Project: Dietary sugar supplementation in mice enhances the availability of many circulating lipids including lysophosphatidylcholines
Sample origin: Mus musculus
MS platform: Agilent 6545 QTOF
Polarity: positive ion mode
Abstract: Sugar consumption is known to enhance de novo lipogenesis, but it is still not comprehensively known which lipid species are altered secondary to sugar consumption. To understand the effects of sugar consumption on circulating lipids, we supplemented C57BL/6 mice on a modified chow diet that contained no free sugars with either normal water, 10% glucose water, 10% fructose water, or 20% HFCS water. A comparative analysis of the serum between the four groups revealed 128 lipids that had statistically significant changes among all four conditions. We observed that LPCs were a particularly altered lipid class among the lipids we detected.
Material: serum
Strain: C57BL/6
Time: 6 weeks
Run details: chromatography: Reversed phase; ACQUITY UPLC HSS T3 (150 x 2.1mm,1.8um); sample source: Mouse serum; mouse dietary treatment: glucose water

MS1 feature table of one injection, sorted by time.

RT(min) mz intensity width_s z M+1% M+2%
16.58 833.6 9.5e2 10 - - -
16.58 864.5 8.6e2 11 - - -
16.58 908.6 7.3e2 3 1 57 -
16.58 762.6 6.5e2 12 - - -
16.58 795.6 5.1e2 10 - - -
16.58 386.4 4.7e2 9 - - -
16.58 733.6 4.4e2 7 - - -
16.58 660.5 4.0e2 39 - - -
16.58 731.6 3.9e2 5 - - -
16.58 626.6 3.2e2 7 - - -
16.59 599.5 1.4e3 6 - - -
16.59 673.6 9.1e2 10 1 46 -
16.59 824.5 5.6e2 10 - - -
16.59 930.6 4.8e2 4 - - -
16.59 720.6 4.8e2 5 - - -
16.59 445.4 3.4e2 5 - - -
16.59 711.5 2.8e2 3 - - -
16.59 749.6 1.7e3 3 1 36 -
16.59 220.9 8.0e2 15 - - -
16.59 641.5 7.8e2 5 1 44 -
16.59 708.6 3.5e2 5 - - -
16.60 338.3 1.5e3 10 1 29 -
16.60 732.6 9.7e2 8 - - -
16.60 625.6 8.7e2 7 - - -
16.60 394.4 5.3e2 5 - - -
16.60 933.5 5.3e2 6 1 63 -
16.60 503.4 5.3e2 5 - - -
16.60 704.5 3.5e2 21 - - -
16.60 756.6 3.5e2 6 - - -
16.61 829.6 1.1e3 8 - - -
16.61 161.1 5.7e2 8 - - -
16.61 1087.5 4.7e2 5 - - -
16.61 583.5 4.2e2 4 - - -
16.61 479.4 3.9e2 6 - - -
16.61 484.4 2.8e2 6 - - -
16.62 619.4 1.5e3 5 1 56 -
16.62 199.0 1.4e3 7 - - -
16.62 256.3 1.2e3 17 1 30 -
16.62 699.6 9.0e2 7 - - -
16.62 788.6 7.5e2 5 - - -
16.62 935.6 6.0e2 4 1 74 -
16.62 582.5 6.0e2 6 - - -
16.62 846.6 5.1e2 7 - - -
16.62 686.6 4.9e2 7 - - -
16.62 175.1 4.3e2 4 - - -
16.62 722.6 4.2e2 4 - - -
16.62 806.1 3.1e2 3 - - -
16.63 159.0 1.2e3 8 - - -
16.63 280.3 1.2e3 12 - - -
16.63 838.6 7.3e2 8 1 71 -
16.63 558.5 5.3e2 6 - - -
16.63 931.6 2.7e2 2 - - -
16.63 1502.9 1.5e3 5 1 83 -
16.63 214.9 5.3e2 4 - - -
16.63 385.3 4.6e2 7 - - -
16.64 1480.9 1.4e3 6 1 83 -
16.64 791.6 8.7e2 3 - - -
16.64 854.6 5.1e2 13 - - -
16.65 1476.9 4.4e2 4 1 101 -
16.65 789.5 4.1e2 6 - - -
16.66 818.6 9.8e2 6 1 58 -
16.66 856.6 5.6e2 9 - - -
16.66 569.5 3.4e2 3 - - -
16.67 383.3 6.9e2 6 - - -
16.67 596.5 5.4e2 5 - - -
16.67 515.4 3.7e2 7 - - -
16.67 915.5 3.0e2 4 - - -
16.68 284.3 7.9e2 12 - - -
16.68 1454.9 5.9e2 6 1 78 -
16.68 716.5 1.7e3 5 1 51 20
16.68 846.5 5.7e2 9 1 66 -
16.68 469.4 3.0e2 4 - - -
16.69 898.6 3.3e2 3 - - -
16.69 501.4 2.9e2 6 - - -
16.70 540.4 3.5e2 3 - - -
16.73 818.6 1.4e3 4 - - -
16.73 874.6 1.6e3 9 1 50 -
16.73 1026.5 4.6e2 6 - - -
16.73 942.5 4.4e2 5 - - -
16.73 983.5 4.1e2 8 - - -
16.74 892.5 9.1e2 24 1 36 -
16.75 1004.5 5.1e2 19 1 57 -
16.76 283.3 7.4e2 6 - - -
16.77 982.5 7.0e2 9 - - -
16.78 807.1 5.0e2 9 - - -
16.78 841.6 4.3e2 7 - - -
16.81 788.6 5.9e2 3 - - -
16.82 652.6 2.9e2 3 - - -
16.83 796.6 1.6e3 2 1 56 -
16.83 840.6 7.3e2 10 - - -
16.83 792.5 1.6e3 7 - - -
16.83 849.6 4.0e2 2 - - -
16.83 908.6 2.8e2 3 - - -
16.84 788.6 8.8e2 2 1 41 -
16.85 724.6 6.0e2 6 1 60 -
16.85 430.4 4.4e2 8 - - -
16.85 968.5 4.0e2 4 - - -
16.86 796.6 1.6e3 2 1 58 19
16.86 835.6 6.8e2 7 1 85 -
16.86 445.4 5.0e2 6 - - -
16.86 860.5 4.3e2 4 - - -
16.86 946.5 4.2e2 4 - - -
16.86 849.6 3.9e2 4 - - -
16.86 990.4 2.9e2 2 - - -
16.87 788.6 6.2e2 2 - - -
16.87 720.6 2.5e2 3 - - -
16.88 202.9 3.6e2 2 - - -
16.93 264.9 4.9e2 25 - - -
16.93 776.5 5.1e2 11 - - -
16.95 242.9 8.0e2 12 - - -
16.95 616.5 4.4e2 56 - - -
16.95 937.6 2.2e2 4 - - -
16.96 199.0 4.0e2 14 - - -
16.98 796.5 1.2e3 8 - - -
16.98 283.3 7.3e2 9 - - -
16.98 704.5 2.9e2 16 - - -
16.99 775.5 1.3e3 8 - - -
16.99 933.5 8.1e2 7 1 57 -
16.99 501.4 4.6e2 2 - - -
17.00 906.6 1.5e3 6 1 59 -
17.00 889.6 9.3e2 6 1 60 -
17.00 454.4 3.3e2 2 - - -
17.02 440.4 4.1e2 15 - - -
17.02 486.4 1.3e3 5 1 38 -
17.03 793.6 6.6e2 10 - - -
17.03 202.9 3.0e2 4 - - -
17.04 772.5 1.6e3 7 - - -
17.05 563.6 7.8e2 8 - - -
17.05 794.5 6.3e2 5 1 55 -
17.05 346.4 4.9e2 9 - - -
17.05 386.3 3.8e2 3 - - -
17.05 304.3 3.2e2 4 - - -
17.05 822.6 2.8e2 8 - - -
17.06 265.3 9.2e2 8 - - -
17.06 924.3 8.4e2 5 1 75 -
17.06 926.3 6.6e2 4 1 75 -
17.06 1215.7 6.4e2 4 1 76 -
17.06 1199.8 4.6e2 5 1 81 -
17.06 686.6 4.5e2 5 - - -
17.07 792.6 1.5e3 8 - - -
17.07 773.5 7.2e2 7 - - -
17.07 556.5 7.1e2 5 - - -
17.07 597.5 7.1e2 4 - - -
17.07 263.2 6.8e2 8 - - -
17.07 156.1 4.4e2 6 - - -
17.07 716.4 4.1e2 58 - - -
17.07 170.2 3.8e2 5 - - -
17.07 212.2 3.3e2 4 - - -
17.07 742.6 1.5e3 6 1 43 -
17.07 787.6 7.6e2 7 1 40 -
17.07 781.6 6.5e2 12 1 42 -
17.07 198.2 4.6e2 6 - - -
17.07 483.4 4.1e2 7 - - -
17.07 566.6 3.5e2 4 - - -
17.07 371.3 3.1e2 4 - - -
17.08 718.6 6.3e2 9 - - -
17.08 524.5 5.6e2 4 - - -
17.08 484.4 4.4e2 41 - - -
17.08 509.5 4.1e2 5 - - -
17.08 247.2 3.7e2 5 - - -
17.08 226.2 3.6e2 5 - - -
17.09 798.6 8.3e2 3 - - -
17.09 391.3 4.7e2 6 - - -
17.09 383.3 3.9e2 5 - - -
17.09 804.6 3.8e2 11 - - -
17.10 780.6 1.6e3 8 - - -
17.10 777.6 9.0e2 10 1 46 -
17.10 761.6 3.5e2 11 - - -
17.11 369.4 8.1e2 11 - - -
17.11 914.5 7.9e2 11 - - -
17.11 893.6 6.4e2 4 - - -
17.11 672.4 2.9e2 2 - - -
17.12 832.6 1.3e3 8 1 43 -
17.12 878.6 1.0e3 6 1 62 -
17.12 776.6 7.9e2 5 - - -
17.12 1054.5 6.5e2 9 1 68 -
17.12 875.6 3.0e2 3 - - -
17.12 1032.5 8.6e2 10 1 55 -
17.12 1273.4 3.8e2 3 - - -
17.13 753.6 1.5e3 7 1 55 -
17.13 857.1 1.2e3 7 - - -
17.13 798.6 9.8e2 5 1 47 -
17.13 781.6 8.8e2 8 - - -
17.13 184.1 6.9e2 7 - - -
17.13 1274.4 4.9e2 2 - - -
17.13 528.4 4.8e2 40 - - -
17.13 916.5 4.6e2 11 - - -
17.13 1273.9 4.4e2 4 - - -
17.13 926.6 3.2e2 10 - - -
17.13 427.4 3.1e2 5 - - -
17.14 941.6 1.5e3 12 1 57 22
17.14 603.5 3.6e2 4 - - -
17.14 993.6 2.9e2 5 - - -
17.15 1668.2 9.6e2 4 1 108 -
17.15 821.6 3.9e2 8 - - -
17.15 1076.5 3.9e2 11 - - -
17.16 892.7 1.5e3 6 1 55 21
17.16 915.5 4.9e2 10 - - -
17.16 605.6 4.0e2 3 - - -
17.17 860.6 8.1e2 8 1 67 -
